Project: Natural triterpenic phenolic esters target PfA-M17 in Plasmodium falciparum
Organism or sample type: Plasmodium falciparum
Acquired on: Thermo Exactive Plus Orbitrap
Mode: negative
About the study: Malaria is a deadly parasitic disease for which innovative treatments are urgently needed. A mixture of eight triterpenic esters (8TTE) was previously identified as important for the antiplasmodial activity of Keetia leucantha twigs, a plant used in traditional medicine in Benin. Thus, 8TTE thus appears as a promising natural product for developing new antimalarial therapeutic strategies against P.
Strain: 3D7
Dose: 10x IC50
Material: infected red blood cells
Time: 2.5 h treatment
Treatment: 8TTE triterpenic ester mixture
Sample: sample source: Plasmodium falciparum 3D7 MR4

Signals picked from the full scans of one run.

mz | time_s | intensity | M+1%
185.993 | 495 | 5.9e5 | 7
103.040 | 496 | 1.6e6 | -
184.001 | 496 | 1.2e6 | 3
259.022 | 496 | 7.0e5 | 7
96.969 | 497 | 3.9e6 | -
229.011 | 497 | 9.0e5 | 7
96.969 | 498 | 4.2e6 | -
287.051 | 498 | 1.2e6 | 10
92.928 | 499 | 1.2e6 | -
94.925 | 500 | 8.8e5 | -
174.956 | 500 | 6.3e5 | -
321.231 | 500 | 5.9e5 | -
216.092 | 500 | 2.2e6 | 10
265.168 | 500 | 5.4e5 | 13
154.928 | 501 | 9.0e5 | -
103.040 | 502 | 2.0e6 | -
203.067 | 503 | 5.3e5 | -
284.155 | 504 | 7.4e5 | -
267.065 | 505 | 1.7e6 | 9
249.054 | 506 | 2.5e6 | 9
96.969 | 508 | 5.4e6 | -
239.059 | 509 | 1.6e6 | 13
134.895 | 509 | 1.2e6 | -
168.990 | 510 | 5.3e6 | 4
103.040 | 511 | 2.2e6 | -
215.032 | 512 | 6.2e5 | -
116.972 | 513 | 1.4e6 | 3
92.928 | 513 | 1.2e6 | -
96.969 | 515 | 4.9e6 | -
211.074 | 515 | 2.0e6 | -
195.042 | 515 | 1.8e6 | -
116.972 | 515 | 1.5e6 | 2
92.928 | 515 | 1.2e6 | -
283.069 | 515 | 2.2e6 | 10
116.893 | 515 | 1.3e6 | -
96.969 | 517 | 4.2e6 | -
114.895 | 517 | 1.5e6 | -
116.893 | 517 | 1.9e6 | -
217.002 | 517 | 1.1e6 | -
223.019 | 517 | 1.1e6 | -
118.890 | 517 | 5.2e5 | -
116.972 | 518 | 1.5e6 | -
116.893 | 519 | 6.4e5 | -
217.082 | 522 | 3.4e6 | 8
253.059 | 522 | 1.2e6 | 10
307.074 | 522 | 1.1e6 | -
141.092 | 522 | 7.3e5 | -
342.052 | 522 | 6.2e5 | -
613.159 | 524 | 5.1e6 | 21
218.139 | 524 | 1.9e6 | -
103.040 | 525 | 3.3e6 | -
96.969 | 526 | 4.1e6 | -
306.085 | 526 | 1.3e6 | 3
328.058 | 527 | 3.7e6 | 10
404.052 | 527 | 1.0e6 | -
364.034 | 527 | 6.2e5 | 11
322.170 | 528 | 5.2e5 | 17
160.061 | 528 | 1.5e6 | -
128.035 | 529 | 5.8e5 | -
168.990 | 529 | 2.8e6 | -
119.035 | 529 | 9.6e5 | -
116.972 | 530 | 1.4e6 | -
127.001 | 530 | 1.0e6 | -
103.040 | 531 | 4.2e6 | -
273.037 | 531 | 1.0e6 | 8
284.155 | 531 | 6.0e5 | -
160.061 | 532 | 3.5e6 | 7
96.969 | 532 | 4.8e6 | -
134.894 | 532 | 6.3e5 | -
96.969 | 534 | 5.1e6 | -
216.092 | 534 | 1.1e6 | 9
92.928 | 534 | 9.6e5 | -
115.040 | 534 | 8.0e5 | 5
132.946 | 534 | 5.8e5 | -
211.074 | 535 | 2.3e6 | 9
94.925 | 535 | 6.0e5 | -
146.983 | 535 | 5.7e5 | -
195.042 | 535 | 1.8e6 | 8
103.040 | 536 | 4.7e6 | -
154.928 | 540 | 1.1e6 | -
96.969 | 541 | 4.9e6 | -
116.972 | 541 | 2.0e6 | -
160.998 | 541 | 1.1e6 | -
171.027 | 541 | 1.1e6 | 6
142.020 | 541 | 8.7e5 | -
116.928 | 541 | 8.6e5 | -
196.092 | 541 | 8.0e5 | -
118.969 | 541 | 7.5e5 | -
155.001 | 541 | 7.3e5 | -
130.944 | 541 | 5.6e5 | -
218.089 | 541 | 5.6e5 | -
194.095 | 541 | 2.2e6 | -
127.001 | 541 | 1.4e6 | 4
156.990 | 541 | 1.3e6 | 5
87.008 | 543 | 1.3e6 | -
116.972 | 544 | 1.6e6 | -
267.065 | 544 | 7.6e5 | 9
218.139 | 546 | 3.2e6 | -
87.008 | 546 | 1.8e6 | -
116.972 | 546 | 1.6e6 | -
178.972 | 546 | 1.5e6 | 3
103.040 | 547 | 5.2e6 | -
223.019 | 547 | 2.8e6 | 7
217.002 | 547 | 2.3e6 | 7
185.043 | 547 | 2.0e6 | 7
219.087 | 547 | 1.7e6 | 11
169.048 | 547 | 1.1e6 | 7
201.025 | 547 | 9.7e5 | -
159.066 | 547 | 7.4e5 | -
217.107 | 547 | 7.1e5 | -
214.181 | 547 | 6.3e5 | 13
99.006 | 547 | 5.3e5 | -
235.118 | 547 | 6.4e5 | 12
158.118 | 548 | 1.7e6 | 9
87.008 | 548 | 1.7e6 | 4
169.011 | 548 | 6.0e5 | 6
181.009 | 548 | 5.9e5 | -
103.040 | 549 | 4.4e6 | -
143.991 | 549 | 1.4e6 | -
130.051 | 549 | 1.4e6 | -
97.965 | 549 | 1.1e6 | -
119.947 | 550 | 1.1e6 | -
308.124 | 550 | 8.7e5 | 15
188.017 | 551 | 1.1e6 | 4
99.962 | 551 | 5.2e5 | -
143.991 | 551 | 2.8e6 | -
97.965 | 551 | 1.5e6 | -
130.051 | 553 | 2.5e6 | 5
161.913 | 553 | 6.6e5 | -
161.913 | 555 | 7.3e5 | -
159.965 | 556 | 7.7e5 | -
254.135 | 556 | 7.5e5 | 11
130.051 | 556 | 2.1e6 | -
130.051 | 558 | 1.8e6 | -
143.991 | 560 | 3.2e6 | 2
158.118 | 560 | 1.4e6 | -
188.017 | 560 | 1.3e6 | 5
119.947 | 560 | 9.1e5 | -
103.040 | 561 | 3.9e6 | -
87.008 | 561 | 2.9e6 | -
171.986 | 561 | 1.2e6 | -
115.040 | 563 | 1.3e6 | 5
111.020 | 563 | 1.0e6 | 5
146.965 | 563 | 8.5e5 | -
89.024 | 563 | 2.3e6 | -
160.998 | 563 | 7.4e5 | -
219.087 | 564 | 1.7e6 | 10
116.972 | 564 | 1.2e6 | -
211.074 | 564 | 1.1e6 | 9
195.042 | 564 | 8.7e5 | 8
169.048 | 565 | 1.3e6 | -
159.066 | 565 | 7.3e5 | 8
96.969 | 567 | 5.1e6 | -
223.019 | 567 | 3.5e6 | 7
185.043 | 567 | 3.0e6 | 7
178.972 | 567 | 1.8e6 | -
194.095 | 567 | 1.7e6 | 9
156.990 | 567 | 1.5e6 | -
169.048 | 567 | 1.4e6 | -
127.001 | 567 | 1.4e6 | -
155.001 | 567 | 9.5e5 | -
181.009 | 567 | 9.3e5 | 4
174.956 | 567 | 9.2e5 | -
171.027 | 567 | 8.7e5 | -
99.006 | 567 | 8.6e5 | -
155.032 | 567 | 6.8e5 | -
217.108 | 568 | 8.0e5 | -
89.024 | 569 | 2.2e6 | 4
217.002 | 569 | 3.2e6 | -
158.118 | 569 | 3.0e6 | 9
116.928 | 569 | 1.0e6 | -
119.035 | 569 | 9.1e5 | -
121.031 | 569 | 7.6e5 | -
218.139 | 570 | 4.6e6 | 11
200.165 | 570 | 1.7e6 | -
110.976 | 571 | 7.3e5 | -
313.080 | 572 | 1.6e6 | 9
299.005 | 576 | 6.5e5 | -
217.003 | 576 | 3.5e6 | -
201.025 | 576 | 1.4e6 | -
267.065 | 576 | 1.2e6 | 9
158.118 | 578 | 2.3e6 | -
200.165 | 579 | 3.1e6 | -
214.181 | 580 | 3.6e6 | 13
339.039 | 580 | 1.6e6 | 9
251.014 | 580 | 8.5e5 | 7
144.967 | 580 | 7.9e5 | -
237.091 | 580 | 5.8e5 | 9
213.038 | 581 | 1.5e6 | 8
206.967 | 581 | 9.0e5 | -
158.118 | 582 | 1.9e6 | -
307.004 | 582 | 5.5e5 | 8
244.997 | 582 | 5.2e5 | 8
213.017 | 583 | 1.5e6 | -
158.025 | 585 | 1.1e6 | 10
141.017 | 587 | 4.6e6 | -
601.077 | 590 | 6.8e5 | 42
993.654 | 591 | 2.5e6 | 76
540.052 | 591 | 2.3e6 | 16
200.165 | 592 | 1.3e6 | -
201.025 | 593 | 1.0e6 | -
218.139 | 597 | 3.2e6 | -
141.092 | 598 | 9.5e5 | -
306.076 | 601 | 5.6e5 | -
174.956 | 602 | 7.4e5 | -
200.165 | 604 | 4.6e6 | 12
320.092 | 604 | 3.1e6 | 12
223.019 | 604 | 2.6e6 | -
185.043 | 604 | 2.4e6 | 6
156.990 | 604 | 7.1e5 | -
282.168 | 604 | 6.5e5 | 15
181.009 | 604 | 5.7e5 | -
276.217 | 604 | 5.4e5 | -
177.076 | 606 | 6.5e5 | -
405.031 | 608 | 2.3e6 | 13
173.002 | 608 | 1.3e6 | 6
647.064 | 608 | 1.3e6 | 20
421.005 | 608 | 1.0e6 | 11
345.010 | 608 | 7.2e5 | 10
178.972 | 610 | 1.2e6 | -
274.202 | 610 | 9.5e5 | 12
312.158 | 610 | 6.6e5 | -
373.306 | 610 | 6.6e5 | -
243.027 | 611 | 5.8e5 | -
276.198 | 612 | 5.1e6 | 13
155.032 | 612 | 1.5e6 | 6
275.202 | 612 | 1.2e6 | -
116.928 | 612 | 9.7e5 | -
310.169 | 612 | 9.3e5 | -
197.043 | 612 | 5.8e5 | -
390.286 | 612 | 5.7e5 | -
378.187 | 612 | 5.5e5 | 19
429.369 | 613 | 6.4e5 | 25
115.040 | 614 | 1.6e6 | 6
289.213 | 614 | 1.2e6 | 13
405.080 | 614 | 5.2e5 | 16
229.011 | 615 | 1.5e6 | 6
294.254 | 615 | 1.4e6 | 17
635.122 | 615 | 1.2e6 | 18
415.034 | 615 | 7.6e5 | -
344.244 | 615 | 5.8e5 | 20
285.254 | 615 | 5.5e5 | 17
237.091 | 615 | 1.4e6 | 9
212.129 | 615 | 9.7e5 | 12
290.197 | 615 | 8.1e5 | 16
210.150 | 615 | 6.5e5 | 14
136.076 | 616 | 8.4e5 | 9
665.104 | 616 | 6.6e5 | 23
359.291 | 616 | 5.9e5 | 21
345.239 | 616 | 9.0e5 | 21
321.194 | 616 | 7.8e5 | -
201.025 | 617 | 3.1e6 | -
372.170 | 617 | 7.3e5 | 18
201.025 | 619 | 3.6e6 | 6
343.041 | 619 | 2.0e6 | 10
234.975 | 619 | 1.3e6 | 7
202.987 | 619 | 7.1e5 | -
259.130 | 619 | 7.1e5 | 12
359.014 | 619 | 5.9e5 | -
523.083 | 619 | 1.1e6 | 12
609.084 | 619 | 5.9e5 | -
245.034 | 621 | 5.8e5 | -
299.006 | 623 | 1.9e6 | 9
483.184 | 625 | 1.9e6 | 19
283.028 | 625 | 7.7e5 | 11
259.022 | 628 | 3.4e6 | -
199.001 | 629 | 9.2e5 | 5
248.032 | 631 | 4.1e6 | 9
223.019 | 631 | 1.7e6 | -
200.165 | 631 | 1.6e6 | -
130.944 | 631 | 6.2e5 | -
127.001 | 631 | 5.2e5 | -
145.050 | 634 | 2.3e6 | -
145.050 | 635 | 2.4e6 | 7
201.025 | 635 | 2.0e6 | -
200.165 | 635 | 1.5e6 | -
148.007 | 638 | 5.4e5 | -
205.028 | 638 | 9.0e5 | 7
201.025 | 640 | 1.8e6 | -
129.055 | 640 | 7.0e5 | 6
218.139 | 644 | 2.5e6 | -
226.144 | 647 | 1.8e6 | -
245.114 | 650 | 1.4e6 | 12
219.087 | 653 | 7.5e5 | -
117.019 | 653 | 1.4e6 | -
233.102 | 654 | 9.6e5 | -
177.076 | 656 | 4.4e6 | -
215.184 | 656 | 2.7e6 | -
118.022 | 659 | 3.9e6 | 2
257.027 | 659 | 3.1e6 | 9
199.022 | 660 | 3.9e6 | 6
221.004 | 660 | 5.7e5 | 6
243.048 | 660 | 5.6e5 | 7
372.140 | 663 | 6.9e5 | 18
219.087 | 666 | 8.2e5 | -
117.055 | 667 | 8.6e5 | 6
218.139 | 669 | 2.4e6 | -
219.087 | 669 | 8.6e5 | -
276.198 | 670 | 3.4e6 | -
352.064 | 671 | 6.0e5 | 11
219.087 | 672 | 9.2e5 | -
276.198 | 676 | 4.6e6 | -
218.139 | 676 | 2.5e6 | -
173.081 | 677 | 1.4e6 | -
200.165 | 677 | 2.5e6 | -
218.139 | 680 | 2.6e6 | -
276.198 | 681 | 4.7e6 | 13
195.033 | 681 | 4.5e6 | 6
209.058 | 681 | 1.3e6 | -
122.024 | 684 | 3.3e6 | -
129.055 | 684 | 2.6e6 | -
275.202 | 684 | 1.1e6 | -
209.058 | 686 | 1.7e6 | -
122.024 | 686 | 3.8e6 | 7
169.048 | 687 | 5.0e6 | -
429.369 | 687 | 6.0e5 | -
218.103 | 687 | 1.1e6 | -
296.184 | 690 | 1.7e6 | -
388.270 | 690 | 1.6e6 | 20
390.285 | 690 | 7.8e5 | 21
159.066 | 690 | 2.6e6 | 8
218.103 | 690 | 2.4e6 | 11
232.118 | 690 | 2.0e6 | -
261.134 | 691 | 4.2e6 | -
209.058 | 693 | 2.4e6 | -
131.035 | 693 | 1.3e6 | 6
324.215 | 695 | 5.6e5 | -
219.087 | 700 | 1.9e6 | 11
275.088 | 700 | 7.1e5 | 12
155.032 | 700 | 5.5e5 | -
209.058 | 702 | 3.2e6 | 10
234.106 | 702 | 2.4e6 | -
242.176 | 702 | 1.1e6 | 15
344.280 | 702 | 6.6e5 | 21
232.119 | 703 | 2.6e6 | -
245.034 | 703 | 1.3e6 | -
251.051 | 703 | 1.3e6 | 10
279.082 | 703 | 1.1e6 | 10
273.065 | 703 | 8.3e5 | 11
141.017 | 705 | 5.3e6 | -
283.054 | 705 | 6.0e5 | -
246.170 | 705 | 3.4e6 | -
177.076 | 705 | 2.9e6 | -
217.107 | 705 | 1.5e6 | -
243.062 | 705 | 7.7e5 | 9
260.150 | 706 | 2.1e6 | -
262.165 | 706 | 1.4e6 | 13
211.055 | 706 | 1.1e6 | -
346.125 | 707 | 5.3e5 | 13
359.157 | 707 | 9.7e5 | 16
262.129 | 710 | 1.4e6 | -
490.178 | 710 | 1.0e6 | 20
290.160 | 710 | 8.3e5 | 17
269.038 | 712 | 7.5e5 | 10
232.118 | 712 | 2.8e6 | -
229.046 | 712 | 1.4e6 | 9
277.129 | 712 | 8.9e5 | -
246.170 | 713 | 4.4e6 | -
209.058 | 713 | 3.1e6 | -
304.078 | 713 | 1.8e6 | 11
488.235 | 714 | 4.4e6 | 22
177.076 | 715 | 5.3e6 | -
131.035 | 717 | 1.4e6 | -
275.088 | 718 | 3.1e6 | 11
318.093 | 718 | 1.1e6 | 13
133.014 | 718 | 6.9e5 | -
257.039 | 719 | 2.0e6 | 9
133.033 | 719 | 1.7e6 | -
158.009 | 719 | 1.5e6 | 6
176.032 | 719 | 9.8e5 | 6
274.961 | 719 | 9.0e5 | -
373.060 | 720 | 2.2e6 | 11
285.070 | 720 | 9.9e5 | 13
115.003 | 720 | 7.8e5 | -
157.025 | 720 | 5.3e5 | -
161.045 | 722 | 7.6e5 | 9
359.157 | 722 | 6.1e5 | 22
175.041 | 722 | 5.8e5 | -
363.034 | 722 | 8.7e5 | 9
147.030 | 723 | 1.1e6 | 6
209.058 | 726 | 2.5e6 | -
121.029 | 726 | 2.2e6 | -
141.055 | 726 | 5.6e5 | -
261.072 | 726 | 2.4e6 | 10
230.176 | 726 | 1.9e6 | -
304.078 | 726 | 8.9e5 | 12
361.099 | 726 | 7.9e5 | 14
247.118 | 726 | 6.8e5 | -
121.029 | 728 | 5.3e6 | 8
232.118 | 728 | 3.2e6 | 11
260.150 | 728 | 2.9e6 | -
185.043 | 728 | 5.7e5 | -
208.074 | 728 | 5.4e5 | 9
133.014 | 729 | 3.2e6 | -
296.183 | 729 | 6.7e5 | 19
158.118 | 730 | 2.1e6 | -
217.107 | 730 | 2.0e6 | -
216.160 | 730 | 1.9e6 | 12
149.062 | 730 | 1.0e6 | -
279.082 | 730 | 9.7e5 | 11
